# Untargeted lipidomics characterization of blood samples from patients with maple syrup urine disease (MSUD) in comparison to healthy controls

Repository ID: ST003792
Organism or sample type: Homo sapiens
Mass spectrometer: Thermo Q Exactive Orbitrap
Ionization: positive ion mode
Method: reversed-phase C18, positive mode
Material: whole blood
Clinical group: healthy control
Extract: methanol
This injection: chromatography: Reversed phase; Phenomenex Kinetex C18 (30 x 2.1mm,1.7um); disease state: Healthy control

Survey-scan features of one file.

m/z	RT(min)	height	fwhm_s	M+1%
373.1539	0.60	2.8e4	14	-
339.1206	0.60	1.8e4	10	-
345.1318	0.60	1.6e4	16	-
295.2267	0.62	2.8e5	8	19
496.3035	0.62	2.8e5	8	27
546.3206	0.62	2.7e5	5	31
478.2929	0.62	2.3e5	10	26
349.2373	0.62	1.4e5	9	27
445.2462	0.62	1.2e5	5	24
389.2299	0.62	6.8e4	16	-
331.2266	0.62	6.7e4	14	-
189.0524	0.62	6.1e4	25	-
227.1061	0.62	6.0e4	64	-
185.0822	0.62	5.9e4	101	-
518.2876	0.62	5.6e4	21	-
158.1653	0.62	5.2e4	33	-
474.2984	0.62	5.2e4	5	-
367.2482	0.62	5.1e4	16	-
337.2737	0.62	4.3e4	8	-
183.0979	0.62	3.8e4	62	-
534.2594	0.62	3.6e4	8	-
562.3487	0.62	2.0e4	8	-
235.1330	0.62	1.3e4	13	-
494.2879	0.64	1.5e5	10	27
467.1831	0.64	6.6e4	8	-
370.2953	0.64	4.0e4	5	-
140.0682	0.64	3.3e4	55	-
135.0806	0.64	3.3e4	13	-
862.5442	0.64	1.5e4	8	-
378.2406	0.67	1.3e5	7	-
487.2808	0.67	3.8e4	7	-
283.1442	0.67	2.6e4	5	-
502.2924	0.67	2.0e4	8	-
372.3193	0.69	1.6e5	31	-
303.2319	0.69	9.7e4	9	17
509.3356	0.69	9.0e4	5	-
283.1215	0.69	3.9e4	7	-
202.1288	0.69	3.8e4	78	-
431.2199	0.69	2.9e4	18	-
359.1965	0.69	2.8e4	12	-
243.1188	0.69	2.7e4	53	-
309.2062	0.69	1.9e4	5	-
375.1693	0.69	1.6e4	9	-
160.1334	0.69	1.3e4	16	-
407.2200	0.71	1.8e5	8	21
223.0638	0.71	1.5e5	8	-
524.3717	0.71	1.4e5	7	32
384.2746	0.71	1.3e5	16	22
544.3036	0.71	5.2e4	7	-
351.2533	0.71	5.0e4	9	-
572.3371	0.71	4.3e4	7	-
333.2426	0.71	3.8e4	9	-
264.0905	0.71	2.6e4	5	-
343.2243	0.71	1.6e4	14	-
528.3091	0.73	9.7e4	13	44
987.4609	0.73	7.9e4	7	48
522.3560	0.73	3.2e4	12	-
386.2904	0.73	3.2e4	17	-
142.0351	0.73	2.2e4	40	-
169.1225	0.73	1.8e4	18	-
253.1802	0.73	1.5e4	33	-
208.0753	0.73	1.4e4	13	-
760.5848	0.73	1.3e4	8	-
204.0906	0.73	1.3e4	27	-
241.1438	0.73	1.1e4	9	-
279.2321	0.75	2.0e5	10	22
335.1985	0.75	1.3e5	9	20
202.0925	0.75	8.3e4	57	-
957.4502	0.75	5.6e4	5	46
464.3149	0.75	5.5e4	8	-
166.0517	0.75	5.1e4	56	-
973.4445	0.75	3.7e4	5	-
943.4335	0.75	3.3e4	7	-
242.1238	0.75	2.0e4	40	-
203.1506	0.75	1.5e4	16	-
142.0715	0.75	1.4e4	18	-
251.2372	0.77	8.6e4	7	-
339.2897	0.77	6.8e4	10	-
183.1382	0.77	6.2e4	8	-
181.0861	0.77	1.8e4	5	-
320.2285	0.77	1.8e4	5	-
462.2983	0.80	2.8e5	7	26
714.1545	0.80	1.3e5	16	42
480.3093	0.80	1.1e5	14	24
244.1031	0.80	7.6e4	87	-
359.2220	0.80	5.5e4	8	-
397.1779	0.80	4.1e4	8	-
263.2371	0.80	3.6e4	16	-
547.2867	0.80	3.2e4	8	-
352.3212	0.80	2.9e4	12	-
298.2743	0.80	2.7e4	12	-
675.2440	0.80	2.1e4	18	-
261.2215	0.80	1.9e4	20	-
298.1875	0.80	1.8e4	18	-
736.1363	0.80	1.8e4	12	-
714.1897	0.80	1.6e4	10	-
752.1096	0.80	1.4e4	9	-
341.2107	0.80	1.4e4	7	-
262.1651	0.80	1.2e4	7	-
410.2901	0.80	1.1e4	9	-
614.1824	0.82	1.8e5	17	39
657.2036	0.82	1.3e5	18	45
698.1803	0.82	8.3e4	22	40
484.2545	0.82	4.7e4	7	-
1231.3477	0.82	4.5e4	13	98
542.3090	0.82	2.6e4	25	-
1249.3589	0.82	1.9e4	10	91
547.3234	0.82	1.4e4	8	-
570.2828	0.82	1.4e4	7	-
288.1807	0.82	1.2e4	16	-
233.2267	0.82	1.2e4	5	-
200.1134	0.82	1.1e4	10	-
225.1488	0.82	1.0e4	10	-
385.3471	0.82	9.0e3	8	-
692.4501	0.84	1.8e4	12	-
546.2834	0.86	1.1e5	9	-
304.3001	0.86	9.5e4	8	22
423.1570	0.86	3.6e4	5	-
638.3303	0.86	2.7e4	7	-
522.2388	0.86	2.4e4	5	-
251.1279	0.86	2.1e4	22	-
522.2833	0.88	3.1e4	7	-
625.2375	0.88	1.4e4	9	-
230.2481	0.90	1.9e5	8	16
422.3267	0.90	8.1e4	7	-
752.3988	0.90	1.7e4	7	-
666.3982	0.93	4.2e4	5	-
682.3563	0.93	4.1e4	5	-
660.4897	0.93	3.9e4	5	-
417.3364	0.93	2.5e4	25	-
301.2375	0.93	1.6e4	33	-
204.1139	0.93	1.0e4	16	-
696.3724	0.95	1.5e5	5	31
616.4636	0.95	4.1e4	5	-
327.2529	0.95	3.2e4	13	-
204.1230	0.95	1.3e4	14	-
221.1538	0.95	1.3e4	17	-
222.0552	0.95	1.3e4	29	-
264.2687	0.97	1.7e5	8	20
542.3251	0.97	9.9e4	7	-
596.3563	0.97	8.2e4	5	-
528.4109	0.97	6.5e4	5	-
402.2382	0.97	6.1e4	5	-
418.2120	0.97	4.6e4	5	-
433.2349	0.97	2.5e4	9	-
377.2690	0.97	2.0e4	9	-
197.1538	0.97	1.3e4	17	-
215.1644	0.97	1.2e4	10	-
506.2650	0.99	7.2e4	5	-
362.2455	0.99	5.9e4	5	30
299.2582	0.99	5.5e4	12	-
314.2691	0.99	4.3e4	10	-
459.2509	0.99	3.3e4	7	-
323.2581	0.99	2.9e4	10	-
305.2477	0.99	1.7e4	9	-
282.2794	0.99	1.6e4	16	-
307.2631	0.99	1.4e4	5	-
398.3267	1.01	3.0e5	7	28
610.3717	1.01	1.7e5	5	-
518.3245	1.01	1.4e5	8	34
433.3315	1.01	6.1e4	7	-
694.4289	1.01	3.4e4	5	-
397.3101	1.01	2.5e4	5	-
296.2587	1.01	1.9e4	5	-
316.2848	1.01	1.7e4	12	-
198.1490	1.01	1.5e4	34	-
227.2236	1.01	1.3e4	16	-
192.1384	1.01	1.2e4	25	-
144.9823	1.01	1.2e4	13	-
173.0923	1.01	1.1e4	12	-
365.2091	1.03	2.4e5	9	21
426.2616	1.03	2.1e5	7	-
277.2163	1.03	1.8e5	8	19
291.2319	1.03	1.1e5	10	19
554.3093	1.03	6.7e4	5	-
708.4443	1.03	5.3e4	5	-
181.0285	1.03	4.9e4	112	-
326.2690	1.03	3.4e4	7	-
710.3880	1.03	2.4e4	9	-
331.2633	1.03	2.3e4	9	-
214.2530	1.03	2.2e4	20	-
259.2057	1.03	2.1e4	7	-
321.2414	1.03	2.1e4	26	-
350.2391	1.03	2.0e4	12	-
414.3579	1.03	1.9e4	12	-
337.2139	1.03	1.9e4	29	-
185.1174	1.03	1.6e4	34	-
152.0708	1.03	1.4e4	33	-
290.1600	1.03	1.3e4	23	-
163.1119	1.03	1.2e4	9	-
265.1434	1.03	1.1e4	9	-
353.2682	1.03	1.1e4	14	-
626.3301	1.06	2.0e5	5	-
385.3062	1.06	7.1e4	13	22
476.2771	1.06	5.6e4	9	-
397.2011	1.06	5.0e4	5	-
361.2372	1.06	2.6e4	7	-
311.2581	1.06	2.0e4	25	-
650.4030	1.06	1.9e4	5	-
478.3892	1.06	1.4e4	12	-
471.2878	1.06	1.3e4	5	-
369.3519	1.06	1.2e4	16	-
573.3037	1.08	1.8e5	5	-
555.2928	1.08	1.4e5	5	-
736.4036	1.08	5.2e4	5	-
690.4343	1.08	2.2e4	16	-
720.4442	1.08	2.1e4	9	-
412.3058	1.08	2.1e4	13	-
262.1650	1.08	1.3e4	12	-
722.4600	1.10	7.2e4	8	58
389.2087	1.10	3.7e4	16	-
227.1643	1.10	2.4e4	22	-
534.3185	1.10	2.1e4	5	-
326.2540	1.10	1.9e4	25	-
374.3266	1.10	1.7e4	8	-
139.9880	1.10	1.3e4	25	-
165.0912	1.10	1.3e4	23	-
209.1538	1.10	1.3e4	17	-
386.3266	1.12	2.5e5	8	25
512.3352	1.12	2.3e5	5	32
1010.5383	1.12	7.1e4	7	65
532.2806	1.12	6.2e4	7	-
516.3064	1.12	3.2e4	5	-
404.2538	1.12	3.2e4	5	-
265.2164	1.12	1.7e4	25	-
368.2646	1.12	1.4e4	10	-
396.3113	1.12	1.4e4	16	-
260.1493	1.12	1.3e4	22	-
237.1488	1.12	1.3e4	30	-
846.5487	1.14	1.5e5	16	51
325.2374	1.14	7.2e4	7	-
394.2715	1.14	3.3e4	6	-
759.2227	1.14	1.6e4	35	-
208.1334	1.14	1.5e4	26	-
448.3421	1.17	2.9e5	5	-
452.2772	1.17	2.2e5	8	-
594.3406	1.17	7.5e4	5	-
293.2111	1.17	7.4e4	8	-
599.3191	1.17	6.9e4	6	-
581.3086	1.17	6.2e4	5	-
470.2880	1.17	4.5e4	9	-
546.2807	1.17	4.1e4	6	-
298.3470	1.17	2.9e4	9	-
608.3563	1.17	2.6e4	8	-
218.1079	1.17	1.5e4	22	-
313.2736	1.19	1.6e5	6	20
805.5050	1.19	2.0e4	9	-
734.4597	1.19	1.9e4	6	-
884.5015	1.19	1.7e4	10	-
274.1712	1.19	1.5e4	10	-
428.2772	1.21	1.8e5	5	-
360.2566	1.21	1.4e5	9	-
520.2804	1.21	9.1e4	6	-
410.2658	1.21	8.9e4	5	-
411.2506	1.21	8.2e4	5	-
413.3048	1.21	2.2e4	16	-
212.0975	1.21	1.8e4	21	-
566.3216	1.23	2.8e5	5	-
462.2980	1.23	2.4e5	6	29
152.0473	1.23	1.3e5	70	-
412.3418	1.23	1.2e5	5	26
361.2737	1.23	9.9e4	6	-
194.1177	1.23	8.6e4	88	-
339.2894	1.23	8.1e4	8	-
552.3305	1.23	7.7e4	5	-
417.2780	1.23	7.1e4	6	-
337.2734	1.23	6.1e4	13	-
154.0444	1.23	4.2e4	34	-
176.1395	1.23	4.0e4	65	-
178.1227	1.23	3.9e4	92	-
547.3084	1.23	3.2e4	12	75
298.2741	1.23	2.6e4	18	-
261.1308	1.23	2.5e4	39	-
302.1962	1.23	2.2e4	36	-
196.1334	1.23	2.0e4	36	-
1135.5094	1.25	2.9e5	8	-
602.3291	1.25	1.3e5	4	-
274.2739	1.25	8.9e4	72	-
622.3347	1.25	8.6e4	6	-
1181.5901	1.25	7.8e4	18	54
848.5619	1.25	4.7e4	26	46
590.4264	1.25	4.0e4	13	-
845.5359	1.25	3.7e4	9	-
555.3072	1.25	3.4e4	12	70
297.0823	1.25	3.3e4	9	-
302.3052	1.25	2.9e4	16	-
327.0779	1.25	2.8e4	39	-
150.1279	1.25	2.6e4	56	-
1199.5992	1.25	2.6e4	12	-
300.2898	1.25	2.2e4	23	-
316.2119	1.25	2.0e4	27	-
844.4959	1.25	2.0e4	27	-
440.2769	1.27	2.7e5	5	-
524.2750	1.27	2.6e5	5	-
512.2981	1.27	1.5e5	6	-
540.2483	1.27	1.4e5	5	-
674.2297	1.27	1.3e5	28	49
927.4748	1.27	9.9e4	5	-
678.4337	1.27	7.8e4	5	-
333.2424	1.27	7.1e4	5	-
437.2663	1.27	5.5e4	6	-
776.5707	1.27	5.3e4	5	-
210.1005	1.27	4.5e4	62	-
342.2635	1.27	3.7e4	10	-
373.2347	1.27	3.2e4	16	-
1191.6105	1.27	3.2e4	13	-
1109.6082	1.27	2.6e4	9	-
384.3345	1.27	2.0e4	36	-
648.3870	1.27	1.9e4	18	-
259.1518	1.27	1.7e4	43	-
332.3309	1.30	2.2e5	8	26
500.2746	1.30	1.1e5	6	-
1111.6232	1.30	1.0e5	9	67
419.2555	1.30	6.9e4	6	-
556.3144	1.30	6.5e4	10	76
583.8034	1.30	5.2e4	5	-
428.3850	1.30	5.1e4	10	-
368.2796	1.30	4.6e4	5	-
458.4207	1.30	3.0e4	42	-
354.2763	1.30	2.9e4	19	-
263.2003	1.30	2.8e4	5	-
152.1435	1.30	2.5e4	48	-
227.1278	1.30	2.4e4	53	-
199.9992	1.30	2.1e4	30	-
204.1135	1.30	1.6e4	14	-
570.3552	1.32	2.0e5	5	34
1135.6235	1.32	1.5e5	5	69
568.3145	1.32	1.5e5	6	74
508.3398	1.32	1.4e5	6	-
569.3223	1.32	1.3e5	8	56
688.5198	1.32	6.8e4	6	-
199.1805	1.32	3.8e4	87	-
343.1539	1.32	2.6e4	32	-
335.1254	1.32	2.3e4	30	-
260.1171	1.32	2.1e4	29	-
256.1757	1.32	2.1e4	38	-
170.1176	1.32	2.1e4	43	-
223.1694	1.32	2.1e4	55	-
214.1439	1.32	2.0e4	33	-
1209.6200	1.32	1.6e4	16	-
644.4936	1.34	9.6e4	9	-
466.2924	1.34	8.1e4	5	-
399.2504	1.34	4.3e4	37	-
433.3316	1.34	3.0e4	9	-
1197.5843	1.34	2.5e4	18	-
559.3079	1.36	1.3e5	6	63
600.4681	1.36	1.1e5	6	-
267.1718	1.36	1.1e5	113	-
650.3661	1.36	4.3e4	9	-
804.5378	1.36	3.4e4	8	-
370.3313	1.36	3.3e4	10	-
806.5524	1.36	3.3e4	6	-
624.3864	1.38	2.6e5	5	-
561.3247	1.38	2.5e5	8	59
308.0908	1.38	2.3e5	6	-
424.2814	1.38	1.3e5	8	-
556.4412	1.38	1.2e5	8	-
584.3095	1.38	1.1e5	4	-
1117.6102	1.38	6.6e4	5	-
399.3579	1.38	5.5e4	6	-
374.2721	1.38	4.2e4	10	-
239.1280	1.38	2.5e4	40	-
286.2378	1.38	2.1e4	45	-
638.4014	1.40	3.0e5	5	-
650.4022	1.40	2.9e5	5	34
1121.6455	1.40	1.7e5	9	51
258.2789	1.40	1.2e5	6	-
1193.6260	1.40	8.6e4	8	60
245.1408	1.40	6.2e4	115	-
752.3968	1.40	6.2e4	5	-
246.1373	1.40	5.8e4	116	-
146.0812	1.40	5.2e4	79	-
652.4187	1.40	5.1e4	5	-
269.2109	1.40	4.3e4	39	-
536.3894	1.40	3.8e4	8	-
806.5160	1.40	2.9e4	24	-
181.1698	1.40	2.7e4	22	-
138.1278	1.40	2.4e4	39	-
137.0962	1.40	2.4e4	49	-
578.3287	1.42	3.6e5	5	-
448.3383	1.42	2.7e5	6	-
478.3289	1.42	2.1e5	6	-
184.0731	1.42	2.1e5	10	-
600.3260	1.42	1.6e5	4	-
512.4153	1.42	1.3e5	6	-
1093.5719	1.42	1.3e5	6	-
834.6137	1.42	1.0e5	6	-
668.3749	1.42	6.6e4	8	-
932.5114	1.42	6.1e4	10	62
690.3969	1.42	5.1e4	9	-
685.2026	1.42	5.0e4	45	-
878.6404	1.42	5.0e4	12	-
199.0012	1.42	4.2e4	35	-
870.5490	1.42	3.3e4	15	-
612.1825	1.42	3.1e4	17	-
186.1123	1.42	2.9e4	14	-
564.2699	1.44	3.5e5	6	-
421.2707	1.44	2.1e5	4	-
468.3890	1.44	1.2e5	8	-
648.3841	1.44	1.1e5	6	-
